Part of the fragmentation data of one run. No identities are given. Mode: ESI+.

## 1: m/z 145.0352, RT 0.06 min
strong (>30%): 122.0192
medium (5-30%): 84.9598 97.0076 102.9704 121.9660
weak (<5%): 120.9805

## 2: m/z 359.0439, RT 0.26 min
strong (>30%): 269.0482 359.0439
medium (5-30%): 62.9821 132.0032 138.0526 199.9906 204.0244 255.0326 257.0483 287.0587 301.0379
weak (<5%): 80.9481 134.0188 146.0187 160.0346 175.0456 178.0085 189.0607 203.0760 226.0063 241.0178 243.0329 270.0516 271.0646 283.0275 313.0388 315.0533 341.0337

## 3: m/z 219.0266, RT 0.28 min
strong (>30%): 82.9450
medium (5-30%): 90.9767 159.0506 177.0611
weak (<5%): 62.9822 80.9480 85.0285 98.9188 98.9753 116.9859 162.0505 203.0401

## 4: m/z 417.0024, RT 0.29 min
strong (>30%): 199.9905 381.0258
medium (5-30%): 80.9479 96.9218 112.8956 255.0329 269.0485 323.0206 337.0353 359.0441 382.0304
weak (<5%): 62.9822 114.8929 132.0034 180.9035 191.0402 200.9937 204.0241 295.0248 300.9410 321.0031

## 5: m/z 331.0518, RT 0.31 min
strong (>30%): 56.9653 225.0548 243.0653 269.0444 287.0547 305.0651 331.0499
medium (5-30%): 72.9600 80.9480 96.9219 125.1073 128.0020 142.0178 144.0334 160.0280 164.0233 172.0282 181.0648 182.0336 197.0599 199.0754 200.0233 201.0545 217.0856 231.0652 251.0340 261.0755 288.0577

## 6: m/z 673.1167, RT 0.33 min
strong (>30%): 315.0797 337.0619
medium (5-30%): 199.9907 204.0244 338.0643 381.0256
weak (<5%): 80.9479 123.9078 132.0033 138.0529 175.0462 203.0767 233.0500 247.0663 255.0331 279.0551 288.8643 294.0461 359.0431 377.7122 439.4067 625.4352 633.7718 673.1180

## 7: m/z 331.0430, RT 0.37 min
strong (>30%): 56.9653 225.0548 243.0654 269.0445 287.0548 305.0654
medium (5-30%): 72.9599 125.1074 130.0177 142.0176 144.0334 146.0127 164.0231 172.0282 181.0652 197.0596 199.0754 200.0231 201.0548 217.0864 231.0656 245.0443 251.0341 261.0759 288.0576
weak (<5%): 128.0020 183.0442 213.0548

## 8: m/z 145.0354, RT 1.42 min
strong (>30%): 122.0193
medium (5-30%): 84.9599 97.0077 118.0651
weak (<5%): 78.9971 98.0969 102.9704 120.9811 121.9661 135.0073 145.0357

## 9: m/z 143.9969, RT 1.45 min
strong (>30%): 84.9598 120.0236 122.0192
medium (5-30%): 97.0075 102.9703 120.9806
weak (<5%): 56.9652 71.9521 78.9972 85.9633 102.0132 102.9484 116.1416 121.0273

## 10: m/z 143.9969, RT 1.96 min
strong (>30%): 84.9598 120.0236 122.0192
medium (5-30%): 97.0076 102.9702 120.9808
weak (<5%): 71.9521 78.9972 102.0129 143.9968

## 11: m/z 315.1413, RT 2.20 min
strong (>30%): 315.1405
medium (5-30%): 102.0915
weak (<5%): 105.0759 176.9059 210.9687 257.0749 302.9669

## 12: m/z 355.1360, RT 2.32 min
strong (>30%): 190.1226 355.1368
medium (5-30%): 235.1770 292.0514 295.1154 300.9526
weak (<5%): 55.9481

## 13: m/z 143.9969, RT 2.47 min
strong (>30%): 84.9598 120.0236 122.0192
medium (5-30%): 97.0077 102.9702 120.9808
weak (<5%): 56.9651 60.9582 71.9520 78.9972 91.9117 102.0130 121.9660

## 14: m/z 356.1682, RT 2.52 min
strong (>30%): 356.1699
weak (<5%): 151.9033 235.1740

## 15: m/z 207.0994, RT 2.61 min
strong (>30%): 84.9598 102.9702 143.9967 207.0993
medium (5-30%): 120.9810 125.9863
weak (<5%): 89.8943 118.8834 149.0592

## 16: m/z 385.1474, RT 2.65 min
strong (>30%): 385.1476
medium (5-30%): 134.8900 153.1750 220.1332 345.3590
weak (<5%): 51.9097 196.8620

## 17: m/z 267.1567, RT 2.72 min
strong (>30%): 225.9683 267.1561
medium (5-30%): 117.0572
weak (<5%): 109.1199 143.0733 224.9719

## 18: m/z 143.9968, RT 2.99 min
strong (>30%): 84.9598 120.0236 122.0192
medium (5-30%): 97.0076 102.9702 120.9807
weak (<5%): 56.9652 60.9580 71.9523 78.9971 79.0181 88.0230 102.0132 104.0088 134.0122

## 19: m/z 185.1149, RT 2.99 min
strong (>30%): 84.9598 185.1148
medium (5-30%): 102.9704 120.9809 143.9971 162.0074
weak (<5%): 61.9422 91.9113

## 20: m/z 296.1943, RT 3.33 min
strong (>30%): 204.9328 232.9281 236.1622 250.9381
medium (5-30%): 84.9601 158.9272 176.9391 180.8979 214.9169 217.9349 222.9443
weak (<5%): 58.9957

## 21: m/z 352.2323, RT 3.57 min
strong (>30%): 249.1929 292.1989 352.2321
weak (<5%): 156.8198 169.8705 293.2016

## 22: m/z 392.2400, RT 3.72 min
strong (>30%): 392.2431
medium (5-30%): 85.9698 94.9739 165.1021 223.7461 246.1845 326.3268 338.8247

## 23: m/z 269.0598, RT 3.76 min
strong (>30%): 212.1181 246.0435
medium (5-30%): 80.9479 264.0543
weak (<5%): 51.9363

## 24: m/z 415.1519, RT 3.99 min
strong (>30%): 131.0016 341.1064
medium (5-30%): 56.9651 149.0117 213.2567 222.8425 247.9210

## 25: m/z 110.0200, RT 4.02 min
strong (>30%): 87.0041
medium (5-30%): 67.0546 96.0092
weak (<5%): 56.9654 60.0447 63.9500 69.0450 70.0649 72.9371 77.9990 81.0698 83.0605 105.0035

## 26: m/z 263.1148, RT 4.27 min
strong (>30%): 263.1152
medium (5-30%): 52.5900 59.6275 72.6625 73.5299 74.0972

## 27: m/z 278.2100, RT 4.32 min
strong (>30%): 80.9479 278.2109
medium (5-30%): 260.2009 262.7589
weak (<5%): 97.1294 108.1461

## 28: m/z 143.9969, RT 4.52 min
strong (>30%): 79.0180 84.9597 88.0231 122.0192
medium (5-30%): 56.9652 60.9581 70.0128 97.0075 102.9701 120.0236 120.9807 121.9661
weak (<5%): 62.9291 64.0688 71.9519 97.0284 98.0965 104.0089 108.0531

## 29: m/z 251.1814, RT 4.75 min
strong (>30%): 251.1814
weak (<5%): 69.9392 91.9086 95.0857 205.1723

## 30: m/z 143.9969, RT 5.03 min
strong (>30%): 79.0181 84.9598 88.0233 121.9662 122.0193
medium (5-30%): 56.9653 60.9581 62.9295 70.0129 97.0077 102.9703 103.9555 120.0238 120.9809
weak (<5%): 51.0699 62.9089 63.0413 78.9970 102.0132 107.1179 116.0020 120.9650 138.9924

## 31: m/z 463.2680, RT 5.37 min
strong (>30%): 463.2679
weak (<5%): 69.0336 83.0858 95.0854 109.0358 127.1440 127.1535

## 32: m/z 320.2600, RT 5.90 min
strong (>30%): 320.2558
medium (5-30%): 71.0859 82.0560 89.0596 191.1114

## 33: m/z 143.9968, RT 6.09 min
strong (>30%): 79.0180 84.9598 88.0232 121.9661
medium (5-30%): 56.9652 60.9580 62.9294 70.0128 97.0074 102.9704 120.0236 120.9809 122.0192
weak (<5%): 97.0282 103.9555 120.9650

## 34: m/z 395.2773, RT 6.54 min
strong (>30%): 395.2770
medium (5-30%): 329.2483
weak (<5%): 80.9482 109.9113

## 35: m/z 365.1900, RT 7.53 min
strong (>30%): 301.1455 319.1561
medium (5-30%): 279.1036 281.1205 283.1355 297.1135 299.1300 302.1497 320.1602 337.1658
weak (<5%): 57.9948 70.9580 72.9373 81.8711 90.9479 165.0367 233.0995 243.0670 263.0920 265.1854 276.2873 301.1110 324.1609 342.1746 345.9998

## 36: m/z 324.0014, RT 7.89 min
strong (>30%): 264.9880
medium (5-30%): 105.0420 107.0577 158.9586 181.9508 195.9671 196.9383 196.9991 198.9532 212.9697 230.9291 238.0014 239.0089 261.1967 281.9919 305.2872 324.0005

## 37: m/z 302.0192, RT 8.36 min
strong (>30%): 112.0994
medium (5-30%): 70.0654 71.9297 72.9373 90.9477 99.9479 114.9350 116.9509 117.9585 132.9458 157.0058 302.0187
weak (<5%): 66.0209 97.0759 99.0918 102.0549 107.9503 108.9581 111.0920 125.9622 142.9109 148.9771 150.9923 166.1083 174.0089 220.1272 243.0069

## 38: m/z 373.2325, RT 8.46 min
strong (>30%): 301.2114 373.2323
medium (5-30%): 163.8739 172.8155 232.1664 332.3821

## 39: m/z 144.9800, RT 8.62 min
strong (>30%): 121.9661
medium (5-30%): 62.9294 103.9555
weak (<5%): 120.9650 144.9817

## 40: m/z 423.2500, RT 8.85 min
strong (>30%): 173.0103 174.9897 177.0053 189.0054 341.1994 359.2099 377.2198
medium (5-30%): 116.9720 116.9846 130.9996 145.0159 157.0161 158.9951 171.0308 181.0518 185.0105 185.0460 187.0269 195.0670 199.0264 203.0215 358.2101 389.4102 402.2171

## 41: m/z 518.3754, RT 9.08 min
strong (>30%): 305.1289 361.1927 417.2554
medium (5-30%): 77.9634 90.1014 91.9120 172.2176 196.2375 362.1960 411.2052 473.3139
weak (<5%): 50.0318

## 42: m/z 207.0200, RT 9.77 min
strong (>30%): 115.9640 133.9745
medium (5-30%): 165.9910 184.0016
weak (<5%): 84.9458 116.9722 142.9754 156.9908

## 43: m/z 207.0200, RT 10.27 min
strong (>30%): 115.9640 133.9745
medium (5-30%): 116.9722 165.9908 184.0013
weak (<5%): 84.9458 102.9565 156.9910

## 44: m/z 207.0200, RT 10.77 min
strong (>30%): 115.9640 133.9745
medium (5-30%): 116.9722 165.9907 184.0013
weak (<5%): 138.9798 142.9748 156.9899

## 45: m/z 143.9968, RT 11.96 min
strong (>30%): 79.0181 84.9598 88.0232 121.9662
medium (5-30%): 56.9653 60.9581 61.9282 62.9295 70.0128 102.9703 103.9556 116.9719 120.9649 120.9803 122.0192
weak (<5%): 81.0145 97.0076 97.0286 102.9546 118.9675 119.9677 120.0236 134.0125

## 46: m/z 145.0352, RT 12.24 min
strong (>30%): 121.9662 122.0192
medium (5-30%): 62.9295 84.9599 97.0076
weak (<5%): 78.9973 102.9703 103.9555 104.0085 120.9808 123.0232 145.0350

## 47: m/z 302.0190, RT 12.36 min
strong (>30%): 112.0995 237.9086
medium (5-30%): 70.0653 71.9294 77.8980 84.9597 90.9477 129.1313 170.8185 255.9185

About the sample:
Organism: Homo sapiens
Instrument: Q Exactive
Clinical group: sleep deprivation
Extract: methanol-water (4:1)
Method: C18 positive mode Q Exactive
Time: Visit1
Material: blood plasma
Sampling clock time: 17:20
Title: ONR Primary - Human-Plasma
Accession: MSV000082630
